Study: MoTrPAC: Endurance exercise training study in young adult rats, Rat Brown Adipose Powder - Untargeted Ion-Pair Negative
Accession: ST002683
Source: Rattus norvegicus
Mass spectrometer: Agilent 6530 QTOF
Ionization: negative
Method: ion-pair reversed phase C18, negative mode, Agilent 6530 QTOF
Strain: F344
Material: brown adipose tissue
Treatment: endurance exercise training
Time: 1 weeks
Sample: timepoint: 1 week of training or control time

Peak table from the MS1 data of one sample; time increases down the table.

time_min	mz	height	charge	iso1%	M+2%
11.07	1100.911	3.7e3	1	36	15
11.07	824.179	3.0e3	1	34	-
11.07	1122.894	2.2e3	1	24	-
11.08	462.192	7.4e3	1	31	11
11.08	719.907	4.8e3	1	23	-
11.10	697.925	3.5e3	-	-	-
11.12	804.885	5.2e3	-	-	-
11.13	772.178	2.4e3	1	30	-
11.15	889.862	2.6e3	-	-	-
11.17	749.925	4.5e3	1	39	18
11.20	132.924	1.2e4	-	-	-
11.20	194.989	8.8e3	1	6	-
11.20	115.921	8.7e3	-	-	-
11.20	161.914	3.9e3	-	-	-
11.20	459.193	3.0e3	1	27	-
11.22	100.934	6.8e3	-	-	-
11.22	63.993	5.4e3	-	-	-
11.22	395.149	5.1e3	1	27	10
11.22	116.928	4.6e3	-	-	-
11.22	99.926	3.7e3	-	-	-
11.22	126.988	3.6e3	-	-	-
11.22	241.011	3.6e3	-	-	-
11.22	656.832	2.9e3	-	-	-
11.22	178.977	2.9e3	-	-	-
11.22	590.961	2.9e3	1	37	-
11.22	486.876	2.8e3	-	-	-
11.22	379.297	2.4e3	1	34	-
11.23	800.145	1.1e4	1	38	9
11.23	571.854	3.6e3	-	-	-
11.23	792.176	3.2e3	-	-	-
11.23	822.127	3.2e3	-	-	-
11.23	401.899	2.8e3	-	-	-
11.23	125.984	2.4e3	-	-	-
11.25	1042.222	1.0e4	1	35	23
11.25	1146.069	7.5e3	1	46	21
11.25	945.133	5.4e3	1	37	23
11.25	951.136	4.5e3	1	70	30
11.25	1064.201	3.4e3	1	44	-
11.25	1168.052	2.4e3	1	30	-
11.25	112.986	2.3e3	-	-	-
11.25	967.117	2.3e3	1	30	-
11.28	1137.121	1.2e4	1	44	26
11.28	1159.102	6.4e3	1	49	19
11.30	561.540	5.5e3	2	46	-
11.30	1104.150	5.3e3	2	99	-
11.30	226.995	3.4e3	-	-	-
11.30	1108.624	3.3e3	2	200	-
11.30	62.988	3.0e3	-	-	-
11.32	546.075	8.7e3	2	37	-
11.32	1097.632	8.1e3	2	93	-
11.32	1129.093	2.8e3	1	50	90
11.32	207.012	2.5e3	-	-	-
11.32	838.127	2.5e3	-	-	-
11.32	1121.150	2.5e3	-	-	-
11.37	59.014	1.1e4	-	-	-
11.37	1014.152	7.7e3	1	33	20
11.37	940.622	6.6e3	2	74	-
11.37	952.116	2.2e3	1	50	-
11.38	866.032	2.4e3	-	-	-
11.40	1171.645	1.0e4	2	86	-
11.40	382.550	8.7e3	-	-	-
11.40	1182.635	8.3e3	2	80	-
11.40	852.141	6.8e3	1	38	15
11.40	957.273	3.0e3	1	37	-
11.40	799.084	3.0e3	2	51	-
11.40	819.018	2.3e3	-	-	-
11.42	399.321	7.2e3	1	20	-
11.42	999.318	5.8e3	1	54	-
11.42	1193.626	4.1e3	2	99	-
11.42	867.045	3.7e3	1	40	-
11.42	339.301	3.4e3	-	-	-
11.42	798.095	3.0e3	-	-	-
11.42	889.028	2.7e3	1	36	-
11.43	402.296	6.1e3	-	-	-
11.45	1064.998	4.2e3	1	39	-
11.45	982.021	2.3e3	-	-	-
11.45	1056.330	2.2e3	-	-	-
11.47	612.946	3.5e3	-	-	-
11.47	1149.976	2.9e3	-	-	-
11.47	415.210	2.6e3	-	-	-
11.47	560.273	2.3e3	1	26	-
11.48	549.168	4.5e3	-	-	-
11.48	685.130	2.5e3	2	58	-
11.48	478.184	2.4e3	1	32	-
11.50	937.056	9.5e3	1	26	16
11.50	915.075	9.2e3	1	26	-
11.50	852.091	8.5e3	1	35	-
11.50	1107.011	3.5e3	1	39	-
11.50	1191.988	2.9e3	1	37	-
11.52	1022.034	5.8e3	1	34	15
11.52	432.180	5.7e3	-	-	-
11.52	780.121	2.9e3	1	26	-
11.53	1055.344	4.2e3	1	53	20
11.55	366.264	1.1e4	1	25	-
11.55	369.240	2.3e3	1	32	-
11.58	866.157	6.0e3	1	23	11
11.58	818.012	6.0e3	2	58	-
11.58	637.287	2.5e3	1	35	-
11.65	560.592	5.4e3	2	38	-
11.65	1166.152	5.3e3	1	41	22
11.66	1144.171	1.1e4	1	42	19
11.66	1188.133	2.3e3	1	52	-
11.68	477.185	6.7e3	1	25	-
11.68	357.313	3.3e3	-	-	-
11.68	343.260	2.8e3	-	-	-
11.68	476.172	2.5e3	-	-	-
11.70	168.990	5.2e3	-	-	-
11.75	784.150	6.4e3	1	35	13
11.75	485.333	2.2e3	1	47	-
11.78	339.302	1.0e4	1	26	-
11.78	756.183	4.5e3	1	33	12
11.78	201.023	4.0e3	-	-	-
11.78	346.056	2.6e3	1	16	-
11.80	474.191	2.3e3	-	-	-
11.81	486.876	7.0e3	-	-	-
11.81	736.108	2.6e3	-	-	-
11.83	822.134	4.9e3	1	32	-
11.83	259.001	2.2e3	-	-	-
11.85	401.898	5.3e3	-	-	-
11.85	826.787	4.0e3	-	-	-
11.88	741.809	4.8e3	-	-	-
11.90	911.765	3.8e3	-	-	-
11.91	357.312	3.6e3	1	28	-
11.93	656.832	6.3e3	-	-	-
11.93	1081.719	2.9e3	-	-	-
11.95	996.742	2.9e3	-	-	-
11.95	1166.697	2.4e3	-	-	-
11.96	571.854	5.8e3	-	-	-
11.98	343.260	3.4e3	1	32	-
11.98	1075.702	2.6e3	-	-	-
11.98	180.989	2.2e3	-	-	-
12.00	141.017	4.2e3	-	-	-
12.00	244.986	4.2e3	-	-	-
12.00	143.992	3.5e3	-	-	-
12.00	820.769	3.2e3	-	-	-
12.00	509.191	2.2e3	-	-	-
12.01	219.978	7.5e3	-	-	-
12.01	463.015	4.6e3	1	17	-
12.01	650.815	4.1e3	-	-	-
12.01	465.987	3.2e3	-	-	-
12.03	383.984	4.1e3	-	-	-
12.03	899.729	2.2e3	-	-	-
12.03	468.964	2.2e3	-	-	-
12.05	381.010	7.1e3	-	-	-
12.05	395.882	6.4e3	-	-	-
12.05	222.952	6.3e3	-	-	-
12.05	374.993	6.0e3	-	-	-
12.05	456.996	2.7e3	-	-	-
12.05	459.970	2.6e3	-	-	-
12.06	299.006	6.6e3	-	-	-
12.06	377.967	3.7e3	-	-	-
12.06	301.981	3.4e3	-	-	-
12.06	814.753	3.2e3	-	-	-
12.06	644.798	3.1e3	-	-	-
12.06	559.820	2.9e3	-	-	-
12.06	386.958	2.4e3	-	-	-
12.06	729.776	2.4e3	-	-	-
12.10	480.859	4.5e3	-	-	-
12.10	808.030	2.6e3	-	-	-
12.11	310.904	5.6e3	-	-	-
12.13	432.272	6.1e3	1	31	-
12.13	770.199	3.0e3	-	-	-
12.16	858.131	9.4e3	1	35	-
12.16	889.060	3.4e3	-	-	-
12.16	943.108	2.2e3	1	31	-
12.23	735.792	3.7e3	-	-	-
12.23	905.747	3.0e3	-	-	-
12.23	549.169	2.2e3	-	-	-
12.26	565.838	4.6e3	-	-	-
12.26	389.241	4.3e3	1	25	-
12.30	386.229	2.6e3	-	-	-
12.30	848.149	2.6e3	1	40	-
12.31	430.329	3.7e3	1	46	-
12.36	210.150	5.5e3	-	-	-
12.36	343.261	2.4e3	-	-	-
12.38	408.056	2.8e3	-	-	-
12.38	311.122	2.7e3	-	-	-
12.45	872.146	5.5e3	1	38	17
12.46	414.261	1.1e4	1	26	-
12.48	924.127	3.9e3	1	26	-
12.48	1009.104	2.6e3	1	30	-
12.48	419.030	2.2e3	-	-	-
12.48	839.147	2.2e3	-	-	-
12.58	294.985	2.7e3	-	-	-
12.60	509.032	2.2e3	-	-	-
12.60	477.033	2.2e3	-	-	-
12.61	373.011	2.3e3	-	-	-
12.61	449.019	2.3e3	1	38	-
12.63	990.724	2.3e3	-	-	-
12.65	514.284	5.2e3	1	28	-
12.65	510.254	2.2e3	-	-	-
12.66	512.270	7.1e3	1	38	-
12.66	527.029	3.0e3	1	38	-
12.66	484.376	2.8e3	-	-	-
12.66	597.247	2.3e3	-	-	-
12.66	499.015	2.3e3	-	-	-
12.70	274.112	3.1e3	-	-	-
12.70	613.019	2.3e3	-	-	-
12.70	441.013	2.2e3	-	-	-
12.71	557.028	2.3e3	-	-	-
12.73	453.017	2.5e3	-	-	-
12.73	581.016	2.5e3	-	-	-
12.73	523.032	2.2e3	-	-	-
12.75	497.025	3.1e3	-	-	-
12.76	329.193	3.4e3	1	35	-
12.76	505.023	3.0e3	-	-	-
12.76	579.041	2.6e3	-	-	-
12.76	491.028	2.5e3	-	-	-
12.78	469.025	5.0e3	-	-	-
12.78	543.030	2.4e3	1	55	-
12.80	437.022	3.4e3	1	25	-
12.80	481.023	3.0e3	1	34	-
12.80	493.027	3.0e3	-	-	-
12.80	621.038	2.3e3	-	-	-
12.80	433.007	2.2e3	-	-	-
12.81	517.019	2.7e3	-	-	-
12.81	401.005	2.5e3	-	-	-
12.81	371.010	2.3e3	-	-	-
12.81	405.014	2.3e3	-	-	-
12.83	523.024	2.9e3	-	-	-
12.83	453.009	2.8e3	-	-	-
12.83	637.040	2.4e3	-	-	-
12.85	886.163	4.2e3	1	42	-
12.85	507.030	3.2e3	-	-	-
12.85	557.029	3.1e3	-	-	-
12.85	447.019	2.8e3	-	-	-
12.85	573.033	2.5e3	-	-	-
12.85	461.019	2.4e3	-	-	-
12.85	387.016	2.3e3	-	-	-
12.85	403.015	2.3e3	-	-	-
12.86	513.025	3.2e3	1	54	-
12.86	467.018	3.1e3	-	-	-
12.86	483.021	3.0e3	-	-	-
12.86	431.287	2.8e3	-	-	-
12.86	491.019	2.5e3	-	-	-
12.86	417.015	2.2e3	-	-	-
12.88	559.037	3.1e3	-	-	-
12.88	463.016	2.9e3	-	-	-
12.88	569.032	2.5e3	-	-	-
12.88	425.338	2.4e3	-	-	-
12.88	445.017	2.3e3	-	-	-
12.90	517.029	3.5e3	-	-	-
12.90	619.039	2.6e3	-	-	-
12.90	603.036	2.3e3	-	-	-
12.90	443.020	2.3e3	-	-	-
12.91	401.338	3.5e3	-	-	-
12.91	521.023	2.9e3	1	35	-
12.91	649.028	2.3e3	-	-	-
12.91	400.245	2.3e3	-	-	-
12.91	695.027	2.2e3	-	-	-
12.93	537.030	3.2e3	-	-	-
12.93	445.021	2.3e3	-	-	-
12.95	441.005	3.1e3	-	-	-
12.95	437.017	2.8e3	-	-	-
12.95	609.036	2.7e3	-	-	-
12.95	454.048	2.3e3	-	-	-
12.96	723.030	2.4e3	-	-	-
12.98	487.021	4.8e3	-	-	-
12.98	577.032	3.5e3	-	-	-
12.98	515.025	3.4e3	-	-	-
12.98	493.020	2.8e3	-	-	-
12.98	567.031	2.6e3	-	-	-
12.98	383.013	2.5e3	-	-	-
12.98	709.029	2.4e3	-	-	-
12.98	409.008	2.2e3	-	-	-
13.00	485.014	3.4e3	-	-	-
13.00	423.010	3.2e3	-	-	-
13.00	565.034	3.1e3	-	-	-
13.00	475.023	3.1e3	-	-	-
13.00	479.024	2.9e3	-	-	-
13.00	440.225	2.8e3	-	-	-
13.00	477.022	2.8e3	-	-	-
13.00	449.018	2.8e3	-	-	-
13.00	667.043	2.3e3	-	-	-
13.01	558.328	6.0e3	1	31	-
13.01	428.277	3.8e3	-	-	-
13.01	549.024	3.5e3	-	-	-
13.01	553.029	2.3e3	-	-	-
13.01	453.014	2.3e3	-	-	-
13.01	555.353	2.3e3	-	-	-
13.03	495.025	3.3e3	1	41	-
13.03	533.025	3.1e3	-	-	-
13.03	659.030	2.8e3	-	-	-
13.03	441.013	2.4e3	-	-	-
13.05	499.018	4.2e3	-	-	-
13.05	455.016	4.1e3	-	-	-
13.05	529.027	3.6e3	-	-	-
13.05	611.032	3.0e3	1	61	-
13.05	467.015	3.0e3	-	-	-
13.05	435.015	2.4e3	-	-	-
13.05	705.043	2.3e3	-	-	-
13.05	356.998	2.2e3	-	-	-
13.06	401.338	3.7e3	-	-	-
13.06	531.025	3.5e3	-	-	-
13.06	493.030	2.8e3	-	-	-
13.06	581.034	2.6e3	-	-	-
13.06	421.007	2.2e3	-	-	-
13.08	517.018	3.3e3	-	-	-
13.08	465.016	3.2e3	-	-	-
13.08	607.042	3.2e3	-	-	-
13.08	565.028	3.1e3	-	-	-
13.08	491.013	3.0e3	-	-	-
13.08	539.034	3.0e3	1	41	-
13.08	451.007	2.8e3	-	-	-
13.08	587.031	2.7e3	-	-	-
13.08	603.040	2.5e3	-	-	-
13.08	343.260	2.4e3	-	-	-
13.08	401.010	2.2e3	-	-	-
13.10	143.107	4.8e3	-	-	-
13.10	473.009	4.5e3	-	-	-
13.10	525.028	3.5e3	1	39	-
13.10	497.019	3.3e3	-	-	-
13.10	555.030	3.0e3	-	-	-
13.10	457.012	2.7e3	-	-	-
13.10	509.028	2.6e3	-	-	-
13.10	665.041	2.6e3	-	-	-
13.10	571.029	2.6e3	1	60	-
13.10	542.333	2.4e3	-	-	-
13.10	717.039	2.4e3	-	-	-
13.10	757.030	2.2e3	-	-	-
13.10	815.038	2.2e3	-	-	-
13.10	332.182	2.2e3	-	-	-
13.11	496.273	3.8e3	-	-	-
13.11	561.033	3.6e3	-	-	-
13.11	477.016	3.2e3	-	-	-
13.11	733.035	2.7e3	-	-	-
13.13	385.270	4.8e3	-	-	-
13.13	499.021	3.1e3	-	-	-
13.13	541.029	3.0e3	-	-	-
13.13	489.021	2.8e3	-	-	-
13.13	381.003	2.7e3	-	-	-
13.13	459.018	2.7e3	-	-	-
13.13	833.037	2.3e3	-	-	-
13.14	251.096	6.7e3	-	-	-
13.14	533.033	3.9e3	-	-	-
13.14	557.036	3.2e3	-	-	-
13.16	498.289	8.4e3	1	27	-
13.16	505.015	4.3e3	1	37	-
13.16	721.033	3.1e3	-	-	-
13.16	603.031	3.0e3	-	-	-
13.16	761.033	2.4e3	-	-	-
13.16	435.009	2.4e3	-	-	-
13.16	409.003	2.2e3	-	-	-
13.16	479.018	2.2e3	-	-	-
13.18	378.153	4.4e3	-	-	-
13.18	519.025	4.4e3	-	-	-
13.18	627.029	3.8e3	-	-	-
13.18	553.021	2.8e3	-	-	-
13.18	953.048	2.7e3	-	-	-
13.18	439.010	2.5e3	-	-	-
13.18	552.028	2.2e3	-	-	-
13.18	413.005	2.2e3	-	-	-
13.19	375.179	2.9e3	-	-	-
13.19	851.041	2.5e3	-	-	-
13.19	630.035	2.5e3	-	-	-
13.19	421.013	2.4e3	-	-	-
13.21	537.019	4.5e3	-	-	-
13.21	533.022	3.6e3	1	52	-
13.21	561.024	3.4e3	-	-	-
13.21	515.016	3.2e3	-	-	-
13.21	669.041	3.1e3	-	-	-
13.21	591.031	3.1e3	-	-	-
13.21	527.026	3.0e3	-	-	-
13.21	661.039	3.0e3	-	-	-
13.21	401.004	2.9e3	-	-	-
13.23	483.011	3.1e3	-	-	-
13.23	771.037	3.0e3	-	-	-
13.23	857.056	2.5e3	-	-	-
13.23	610.035	2.4e3	-	-	-
13.23	632.025	2.3e3	-	-	-
13.24	641.039	3.4e3	-	-	-
13.24	623.034	3.3e3	-	-	-
13.24	609.037	3.3e3	-	-	-
13.24	594.033	2.3e3	-	-	-
13.24	642.043	2.3e3	-	-	-
13.26	593.028	3.5e3	-	-	-
13.26	575.033	3.3e3	-	-	-
13.26	833.053	2.8e3	-	-	-
13.26	471.013	2.4e3	-	-	-
13.28	569.024	4.6e3	1	43	65
13.28	575.026	3.6e3	1	57	-
13.28	549.017	3.4e3	-	-	-
13.28	667.037	3.0e3	-	-	-
13.28	423.008	2.5e3	-	-	-
13.28	479.013	2.2e3	-	-	-
13.29	647.037	3.4e3	-	-	-
13.29	553.027	2.7e3	-	-	-
13.29	861.053	2.2e3	-	-	-
13.29	509.011	2.2e3	-	-	-
13.29	839.042	2.2e3	-	-	-
13.31	595.029	3.7e3	-	-	-
13.31	545.026	3.5e3	1	52	-
13.31	914.195	3.4e3	1	45	-
13.31	635.033	3.0e3	-	-	-
13.31	936.236	2.7e3	-	-	-
13.31	656.051	2.6e3	-	-	-
13.33	631.025	4.5e3	-	-	-
13.33	579.024	3.9e3	-	-	-
13.33	597.032	3.8e3	1	60	100
13.33	535.019	3.5e3	-	-	-
